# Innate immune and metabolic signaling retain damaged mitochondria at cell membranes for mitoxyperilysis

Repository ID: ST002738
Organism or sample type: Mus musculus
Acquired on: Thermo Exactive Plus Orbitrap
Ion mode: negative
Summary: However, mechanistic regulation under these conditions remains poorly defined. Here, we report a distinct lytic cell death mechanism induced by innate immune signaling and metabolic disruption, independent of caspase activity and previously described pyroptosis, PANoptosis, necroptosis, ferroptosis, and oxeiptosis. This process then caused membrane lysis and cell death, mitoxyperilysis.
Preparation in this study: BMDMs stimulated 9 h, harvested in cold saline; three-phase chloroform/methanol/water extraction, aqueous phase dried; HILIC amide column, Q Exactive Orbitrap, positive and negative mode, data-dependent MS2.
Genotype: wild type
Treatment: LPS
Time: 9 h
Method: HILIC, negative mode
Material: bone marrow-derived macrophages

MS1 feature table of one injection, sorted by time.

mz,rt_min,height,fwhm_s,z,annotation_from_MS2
298.9427,2.11,1.4e7,10,1,
188.9863,2.24,1.8e6,15,1,C6H5O5S-
187.0070,2.28,1.7e7,15,1,
172.9913,2.28,5.2e6,12,1,C6H6O4S [M-H]-
353.0488,2.28,2.5e6,15,1,
293.1789,2.28,2.2e6,10,1,
265.1476,2.32,9.1e6,10,1,
168.9894,2.32,4.4e6,12,1,
465.3041,2.36,4.7e6,10,1,
273.1269,2.40,1.8e6,20,2,
126.9050,2.40,1.7e6,22,-,
200.9994,2.40,1.2e6,12,1,
165.0227,2.49,7.4e6,17,1,C5H9O4S-
277.0174,2.53,7.6e6,15,1,C13H9O5S-
339.1999,2.57,5.1e6,15,1,
325.1842,2.61,1.1e7,15,1,
311.1685,2.65,1.1e7,15,1,
297.1529,2.69,4.7e6,15,1,
82.9539,2.69,2.2e6,28,-,
112.9856,2.73,5.5e6,15,1,
68.9953,2.73,1.6e6,15,1,
307.0974,3.15,1.1e8,15,1,C19H15O4-
353.0488,3.15,1.2e6,15,1,
110.9757,3.19,9.4e6,32,1,
250.1446,3.40,5.5e6,10,1,
233.1545,3.77,1.8e6,10,1,
205.1596,3.85,3.0e6,10,1,
239.0594,4.02,1.7e6,10,1,
61.9877,4.38,1.2e8,37,1,
165.0556,4.38,3.5e6,12,1,
146.9659,4.38,2.3e6,64,-,
283.1101,4.43,1.7e6,7,1,
207.0120,4.47,1.8e6,10,1,
188.0386,4.55,3.0e6,10,1,C7H10NO3S-
171.0121,4.55,3.0e6,10,1,
165.0409,4.55,2.0e6,12,1,
371.0594,4.59,8.0e6,10,1,
283.2640,4.72,1.3e7,17,1,
388.2526,4.72,1.7e6,10,1,
390.2682,4.72,1.5e6,10,1,
255.2327,4.88,2.4e7,20,1,
114.0196,5.05,1.6e6,10,-,
80.9165,5.17,2.7e8,9,-,
78.9186,5.17,2.7e8,9,-,
277.0173,5.17,1.7e7,7,1,
353.0489,5.21,3.7e8,7,-,
129.0556,5.21,1.2e8,9,-,
149.0608,5.21,1.0e8,7,-,
121.0295,5.21,1.0e8,7,1,
510.2913,5.21,5.6e7,7,-,
165.0557,5.21,5.2e7,7,-,
157.1234,5.21,3.6e7,9,1,C9H17O2-
115.0401,5.21,2.9e7,9,-,
773.5372,5.21,1.7e7,9,-,
171.1390,5.21,1.2e7,12,1,
255.2326,5.21,1.0e7,9,-,
115.0764,5.21,9.4e6,9,-,
143.1077,5.21,7.3e6,9,-,
171.1026,5.21,5.0e6,9,-,
484.2756,5.21,4.6e6,7,-,
355.0547,5.21,4.3e6,7,-,
201.1132,5.21,4.2e6,7,-,
143.0713,5.21,4.1e6,12,-,
482.2602,5.21,3.8e6,9,-,
87.0449,5.21,3.1e6,7,-,
159.0662,5.21,3.0e6,9,-,
508.2754,5.21,3.0e6,9,-,
185.1182,5.21,2.7e6,7,-,
216.9810,5.21,2.6e6,9,-,
267.0904,5.21,2.2e6,9,-,
307.0973,5.21,2.1e6,14,-,
269.1389,5.21,1.9e6,12,-,
163.0401,5.21,1.8e6,12,-,
299.2588,5.21,1.6e6,9,-,
185.0818,5.21,1.6e6,9,-,
239.0593,5.21,1.6e6,12,-,
187.0976,5.21,1.6e6,9,-,
137.0243,5.21,1.6e6,14,-,
351.2177,5.21,1.4e6,12,-,
169.0870,5.21,1.4e6,9,-,
99.0451,5.21,1.4e6,9,-,
251.0924,5.21,1.4e6,9,-,
227.1287,5.21,1.3e6,9,-,
101.0244,5.21,1.2e6,12,-,
94.9807,5.25,2.6e7,9,-,
87.0085,5.25,1.5e7,9,-,
116.9285,5.25,8.6e6,31,-,
131.0712,5.25,6.1e6,9,-,
73.0291,5.25,5.0e6,9,-,
169.9917,5.25,3.3e6,7,-,
283.2639,5.25,3.2e6,11,1,
236.0926,5.25,2.1e6,7,-,
307.1120,5.25,1.6e6,9,1,
462.2568,5.25,1.2e6,7,-,
129.0193,5.28,1.1e9,16,1,
85.0292,5.28,8.7e8,16,1,
885.5534,5.28,6.0e7,9,1,
883.5378,5.28,3.4e7,9,1,
131.0348,5.28,1.3e7,16,-,C5H7O4-
881.5221,5.28,2.4e6,7,1,
834.5289,5.28,2.2e6,14,-,
869.5587,5.28,1.7e6,7,-,
871.5384,5.28,1.7e6,9,1,
810.5317,5.28,1.2e6,12,1,
861.5539,5.32,1.5e7,14,1,PI 36:2; C45H83O13P [M-H]-
857.5227,5.32,1.0e7,9,1,
833.5207,5.36,2.5e6,14,-,
786.5322,5.36,1.5e6,12,1,C42H78NO10P [M-H]-
835.5363,5.40,4.4e6,14,1,PI 34:1; C43H81O13P [M-H]-
760.5168,5.40,1.6e6,14,1,C40H76NO10P [M-H]-
788.5483,5.40,1.6e6,18,1,
117.0193,5.40,1.2e6,24,-,
141.0168,5.48,1.5e6,24,-,
281.0276,5.56,8.5e6,22,1,
213.9968,5.72,1.6e6,22,1,
80.9165,5.97,1.4e7,17,-,
78.9186,5.97,1.4e7,17,-,
115.0400,6.33,1.3e6,59,-,
182.8248,7.27,1.8e6,14,-,
80.9165,7.31,1.6e8,12,-,
78.9186,7.31,1.6e8,12,-,
277.0173,7.39,1.6e6,17,1,
166.0179,7.71,2.8e6,29,1,
129.0554,7.79,6.9e7,10,1,
122.9758,7.79,6.5e6,77,-,
354.0522,7.79,5.5e6,34,-,
161.0244,7.83,3.4e6,7,-,
116.9285,7.95,3.4e6,79,-,
353.0489,8.11,2.9e7,34,-,
115.0400,8.23,1.3e7,34,1,
117.0557,8.39,1.6e6,21,-,
80.9166,8.43,1.6e6,9,-,
129.0193,8.55,7.7e8,48,-,
85.0292,8.55,6.0e8,48,1,
86.0326,8.55,2.7e7,48,1,
131.0235,8.55,5.9e6,45,-,
281.0276,8.59,1.6e7,48,1,
332.0587,8.75,2.9e6,19,1,
92.9279,8.83,5.8e6,14,-,
94.9250,8.83,4.0e6,14,-,
147.0299,8.91,1.5e6,91,-,C5H7O5-
228.9442,8.91,1.2e6,79,1,
130.0226,8.95,4.4e7,48,-,
333.1108,8.99,1.3e6,21,1,
186.9779,9.03,4.1e6,91,1,
92.9279,9.23,1.0e7,17,-,
94.9250,9.23,6.8e6,17,-,
192.0666,9.23,4.4e6,12,1,
277.0593,9.23,1.2e6,17,1,
333.0914,9.31,8.5e6,14,1,Penicillin G; C16H18N2O4S [M-H]-
172.9913,9.31,1.9e6,31,1,C6H5O4S-
131.0349,9.34,6.3e6,50,1,C5H7O4-
192.0489,9.38,1.4e7,14,1,C10H10NOS-
289.1013,9.38,2.1e6,14,1,C15H17N2O2S-
861.5543,9.42,3.1e6,24,1,PI 36:2; C45H83O13P [M-H]-
94.9807,9.42,1.3e6,36,-,
835.5368,9.58,2.4e6,24,1,PI 34:1; C43H81O13P [M-H]-
555.2733,9.58,1.2e6,10,1,LPG 22:6; C28H45O9P [M-H]-
833.5212,9.58,1.2e6,22,1,
178.0510,9.62,4.9e6,14,1,
509.2880,9.70,8.5e6,12,1,
303.1381,9.70,1.4e6,10,1,C13H23N2O4S-
115.0401,9.74,2.4e7,12,1,C5H7O3-
279.0807,9.74,6.6e6,12,1,
117.0557,9.78,5.4e6,10,1,
128.0177,9.78,3.3e6,24,-,
87.0085,9.78,1.7e6,24,1,
760.5173,9.82,2.5e6,26,1,C40H76NO10P [M-H]-
788.5484,9.82,1.9e6,43,-,
786.5326,9.82,1.2e6,63,1,
332.0589,9.90,1.6e6,14,1,
134.8947,9.94,5.3e6,41,-,
126.0020,9.98,1.8e6,24,1,
136.8917,9.98,1.5e6,39,-,
277.0594,9.98,1.2e6,22,1,
190.0544,10.03,5.4e6,15,1,N-acetyl-dl-methionine; C7H13NO3S [M-H]-
192.0336,10.06,1.2e6,14,1,C6H10NO4S-
92.9279,10.10,6.0e6,77,-,
94.9250,10.10,4.2e6,150,-,
526.1647,10.10,1.2e6,17,1,
321.0949,10.19,4.7e6,12,1,
150.0561,10.23,2.9e6,51,1,C8H8NO2-
307.1121,10.23,1.2e6,19,1,
307.0976,10.31,2.2e6,10,-,
449.1736,10.31,1.5e6,10,-,
737.5392,10.35,1.5e7,15,1,
761.5852,10.35,4.3e6,12,1,
202.1085,10.35,2.9e6,17,1,C9H16NO4-
103.0401,10.39,1.6e6,19,1,
236.0927,10.43,1.2e6,20,1,N-lactoyl-phenylalanine; C12H15NO4 [M-H]-
168.0667,10.51,1.1e7,53,1,pyridoxine; C8H11NO3 [M-H]-
263.0438,10.55,3.8e6,15,1,
834.5317,10.59,1.3e6,15,-,C46H78NO10P [M-H]-
883.5381,10.71,4.3e6,12,1,
192.0667,10.71,3.9e6,20,1,
464.3145,10.71,3.8e6,12,1,C23H47NO6P-
885.5534,10.76,9.9e6,12,1,
786.5324,10.76,2.5e6,32,1,C42H78NO10P [M-H]-
737.5390,10.80,5.4e6,12,1,
462.2988,10.80,4.0e6,10,1,
